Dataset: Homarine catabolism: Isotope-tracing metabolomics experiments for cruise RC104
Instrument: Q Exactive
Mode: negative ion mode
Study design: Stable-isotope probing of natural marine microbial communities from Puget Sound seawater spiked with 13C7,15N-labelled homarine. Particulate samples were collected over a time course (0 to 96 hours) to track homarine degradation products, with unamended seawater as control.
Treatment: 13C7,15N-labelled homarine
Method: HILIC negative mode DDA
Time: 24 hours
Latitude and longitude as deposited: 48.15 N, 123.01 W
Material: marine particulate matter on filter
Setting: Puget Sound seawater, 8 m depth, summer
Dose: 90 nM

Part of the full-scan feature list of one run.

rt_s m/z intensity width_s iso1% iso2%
1065 142.040 1.5e4 21 - -
1065 158.046 1.4e4 28 - -
1065 102.987 1.3e4 6 - -
1067 322.918 1.4e4 84 - -
1067 187.930 1.3e4 37 - -
1067 305.885 1.3e4 8 - -
1068 141.000 7.2e4 32 - -
1068 66.008 6.7e4 8 - -
1068 84.019 2.3e4 6 - -
1068 109.076 1.9e4 75 - -
1068 263.911 1.8e4 23 - -
1068 85.039 1.5e4 19 - -
1069 184.006 1.6e4 28 - -
1069 160.948 1.4e4 28 - -
1069 287.899 1.3e4 7 - -
1069 136.948 1.3e4 25 - -
1069 283.880 1.2e4 9 - -
1070 61.998 2.9e4 32 - -
1070 203.928 1.7e4 78 - -
1070 282.898 1.5e4 23 - -
1070 152.916 1.3e4 19 - -
1072 212.236 4.2e4 9 - -
1072 157.010 1.5e4 10 - -
1072 117.091 1.3e4 139 - -
1073 212.016 3.1e4 21 - -
1073 271.900 1.4e4 28 - -
1074 61.017 4.2e4 5 - -
1074 121.028 3.1e4 22 - -
1075 211.279 4.8e4 13 - -
1075 220.916 1.4e4 23 - -
1075 160.953 1.4e4 36 - -
1075 265.910 1.2e4 14 - -
1075 324.883 1.1e4 12 - -
1076 105.935 1.9e4 72 - -
1076 102.987 1.2e4 14 - -
1078 150.958 5.1e4 218 - -
1078 212.018 3.3e4 42 - -
1078 193.972 1.9e4 14 - -
1079 67.029 1.2e4 14 - -
1080 304.886 1.8e4 36 - -
1080 262.901 1.3e4 8 - -
1082 284.890 1.1e4 13 - -
1083 132.019 1.5e4 23 - -
1083 201.077 1.2e4 15 - -
1085 157.010 1.3e4 13 - -
1085 199.956 1.2e4 12 - -
1085 141.066 1.1e4 18 - -
1085 119.024 3.6e4 6 - -
1085 116.024 3.1e4 8 - -
1085 107.037 1.7e4 35 - -
1085 160.062 1.6e4 58 - -
1085 188.057 1.6e4 14 - -
1085 137.046 1.5e4 68 - -
1085 147.030 1.1e4 16 - -
1087 108.019 5.2e4 7 - -
1087 220.916 1.8e4 10 - -
1087 185.082 1.7e4 5 - -
1087 200.953 1.1e4 19 - -
1088 73.028 2.7e4 16 - -
1088 244.925 1.2e4 9 - -
1091 61.014 1.6e4 22 - -
1091 236.914 1.1e4 22 - -
1092 212.874 4.8e4 7 - -
1092 211.279 4.8e4 7 - -
1092 241.923 2.2e4 57 - -
1092 265.910 1.6e4 9 - -
1093 121.039 5.9e4 22 - -
1093 135.066 1.8e4 9 - -
1093 118.003 1.4e4 9 - -
1093 230.104 1.1e4 12 - -
1095 175.062 6.8e4 8 - -
1095 93.008 6.3e4 6 - -
1095 149.046 5.3e4 10 - -
1095 147.066 5.3e4 37 - -
1095 90.008 5.2e4 6 - -
1095 161.046 4.6e4 6 - -
1095 187.062 4.0e4 5 - -
1095 116.024 3.9e4 10 - -
1095 139.050 3.6e4 9 - -
1095 133.039 3.5e4 9 - -
1095 216.088 3.0e4 43 - -
1095 165.077 2.6e4 6 - -
1095 274.922 2.5e4 85 - -
1095 228.088 1.9e4 20 - -
1095 164.082 1.8e4 18 - -
1095 156.056 1.7e4 19 - -
1095 158.035 1.7e4 13 - -
1095 126.030 1.5e4 50 - -
1095 295.887 1.5e4 17 - -
1095 158.046 1.4e4 10 - -
1095 123.030 1.4e4 15 - -
1095 76.003 1.3e4 5 - -
1096 189.077 3.8e4 15 - -
1096 198.078 2.3e4 18 - -
1096 107.037 1.6e4 24 - -
1096 125.899 1.1e4 17 - -
1097 61.036 3.8e4 21 - -
1097 228.069 2.2e4 116 - -
1097 215.082 2.0e4 20 - -
1097 162.077 1.6e4 22 - -
1098 92.974 1.5e4 120 - -
1098 249.912 1.4e4 8 - -
1100 116.927 4.8e4 143 - -
1100 263.911 1.7e4 15 - -
1101 61.115 7.8e4 5 - -
1101 261.913 1.5e4 14 - -
1101 157.010 1.3e4 27 - -
1102 307.895 1.1e4 12 - -
1103 141.000 6.8e4 33 - -
1103 190.951 1.2e4 11 - -
1103 172.916 1.1e4 29 - -
1105 211.279 3.3e4 15 - -
1105 199.169 1.5e4 82 - -
1106 61.017 7.5e4 13 - -
1106 61.036 2.1e4 20 - -
1107 274.945 1.2e4 14 - -
1108 245.913 2.6e4 32 - -
1108 193.072 1.6e4 36 - -
1108 96.984 1.5e4 11 - -
1108 284.267 1.5e4 50 - -
1108 254.912 1.4e4 27 - -
1108 199.938 1.2e4 21 - -
1110 133.051 9.0e4 22 - -
1110 137.034 5.8e4 22 - -
1110 134.071 3.5e4 22 - -
1110 188.057 2.6e4 29 - -
1110 298.903 2.3e4 23 - -
1110 151.061 1.9e4 53 - -
1110 185.082 1.7e4 26 - -
1110 156.056 1.7e4 32 - -
1110 203.093 1.3e4 22 - -
1110 84.044 1.2e4 10 - -
1110 125.071 1.2e4 21 - -
1111 288.958 1.1e4 40 - -
1112 166.956 1.3e4 39 - -
1114 121.028 3.4e4 14 - -
1114 61.026 1.7e4 30 - -
1114 244.925 1.5e4 17 - -
1114 160.953 1.2e4 43 - -
1115 188.953 6.1e4 443 - -
1115 200.953 1.5e4 37 - -
1115 211.066 1.5e4 31 - -
1116 137.046 2.0e4 7 - -
1116 151.050 2.0e4 13 - -
1116 76.003 2.0e4 25 - -
1116 118.003 1.6e4 24 - -
1116 67.029 1.5e4 13 - -
1116 61.010 1.2e4 14 - -
1118 295.887 1.7e4 12 - -
1119 145.097 1.7e4 29 - -
1119 98.955 1.6e4 32 - -
1119 221.154 1.3e4 10 - -
1120 220.916 1.5e4 32 - -
1121 257.947 2.3e4 6 - -
1123 165.018 1.4e4 37 - -
1123 304.886 1.2e4 23 - -
1124 262.901 2.3e4 33 - -
1125 212.236 3.6e4 14 - -
1125 61.036 3.4e4 22 - -
1126 96.976 4.2e4 135 - -
1126 232.924 1.7e4 24 - -
1126 263.911 1.6e4 17 - -
1126 131.997 1.3e4 19 - -
1126 248.965 1.3e4 13 - -
1127 61.115 8.1e4 13 - -
1127 61.017 4.4e4 8 - -
1127 179.057 1.9e4 20 - -
1127 204.088 1.2e4 21 - -
1129 227.057 1.5e4 25 - -
1129 206.162 1.5e4 31 - -
1130 241.923 2.3e4 27 - -
1130 61.014 2.2e4 16 - -
1130 264.943 2.1e4 52 - -
1130 95.060 1.6e4 65 - -
1130 154.086 1.2e4 13 - -
1131 146.096 2.6e4 8 - -
1131 119.060 2.3e4 13 - -
1131 104.024 2.0e4 11 - -
1131 92.974 1.4e4 21 - -
1131 199.062 1.2e4 13 - -
1131 228.088 1.1e4 11 - -
1133 141.000 8.3e4 11 - -
1133 212.132 3.7e4 6 - -
1133 212.025 2.1e4 35 - -
1133 157.011 1.9e4 25 - -
1133 211.786 1.4e4 58 - -
1134 211.912 5.1e4 6 - -
1134 212.018 4.6e4 10 - -
1134 212.238 3.2e4 11 - -
1134 121.028 3.1e4 31 - -
1134 110.023 2.3e4 8 - -
1134 114.985 1.8e4 25 - -
1134 162.077 1.1e4 9 - -
1135 61.002 1.7e4 35 - -
1135 191.057 1.6e4 10 - -
1135 273.925 1.5e4 64 - -
1135 71.012 1.5e4 20 - -
1135 316.901 1.5e4 83 - -
1135 158.046 1.4e4 28 - -
1135 295.887 1.2e4 13 - -
